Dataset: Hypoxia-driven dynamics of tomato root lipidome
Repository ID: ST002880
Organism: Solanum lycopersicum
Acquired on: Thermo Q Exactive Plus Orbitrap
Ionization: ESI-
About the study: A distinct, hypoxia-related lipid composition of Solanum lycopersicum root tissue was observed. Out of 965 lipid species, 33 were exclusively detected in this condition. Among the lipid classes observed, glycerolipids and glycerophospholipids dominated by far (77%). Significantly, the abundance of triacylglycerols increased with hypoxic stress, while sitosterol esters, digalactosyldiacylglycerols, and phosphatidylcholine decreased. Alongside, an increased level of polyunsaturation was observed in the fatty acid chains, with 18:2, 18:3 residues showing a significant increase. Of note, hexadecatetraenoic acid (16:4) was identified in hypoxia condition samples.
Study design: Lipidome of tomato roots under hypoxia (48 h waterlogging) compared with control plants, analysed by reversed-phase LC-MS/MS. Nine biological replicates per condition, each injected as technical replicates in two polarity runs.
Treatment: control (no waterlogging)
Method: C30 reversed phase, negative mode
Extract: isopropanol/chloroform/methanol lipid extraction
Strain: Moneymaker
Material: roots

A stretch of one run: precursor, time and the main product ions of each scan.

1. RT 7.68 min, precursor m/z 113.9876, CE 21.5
68.994:999
69.998:930
97.930:520
113.988:174

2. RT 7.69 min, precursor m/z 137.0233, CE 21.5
62.003:108
93.033:999
99.924:155
108.020:123
137.023:862

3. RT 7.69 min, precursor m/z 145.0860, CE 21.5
99.924:78
100.932:796
101.932:87
115.919:999
116.919:93
116.927:47

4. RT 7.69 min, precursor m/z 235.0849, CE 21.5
57.960:257
90.932:507
102.932:427
103.919:379
105.926:298
145.016:999
146.959:734
173.908:280
176.025:485
178.040:406
199.851:992

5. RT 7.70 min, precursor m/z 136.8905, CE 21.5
52.976:10
70.088:13
70.092:77
93.033:90
136.891:999

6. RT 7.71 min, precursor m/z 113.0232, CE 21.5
68.994:999

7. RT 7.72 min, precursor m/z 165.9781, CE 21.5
66.043:24
67.040:24
70.047:70
70.051:169
116.927:28
134.006:30
165.978:999

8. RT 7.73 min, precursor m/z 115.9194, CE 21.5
99.924:115
115.919:999

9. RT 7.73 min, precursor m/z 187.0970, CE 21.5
98.938:22
99.925:45
113.925:46
115.920:27
125.096:428
126.100:35
142.897:65
143.070:27
143.898:66
158.892:85
159.893:96
169.085:26
187.097:999

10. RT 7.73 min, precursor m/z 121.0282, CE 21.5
69.952:208
94.028:27
121.028:999

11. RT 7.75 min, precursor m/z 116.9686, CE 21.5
99.924:999
100.924:154
116.968:71

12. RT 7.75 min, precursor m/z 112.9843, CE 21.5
68.994:999
112.984:98
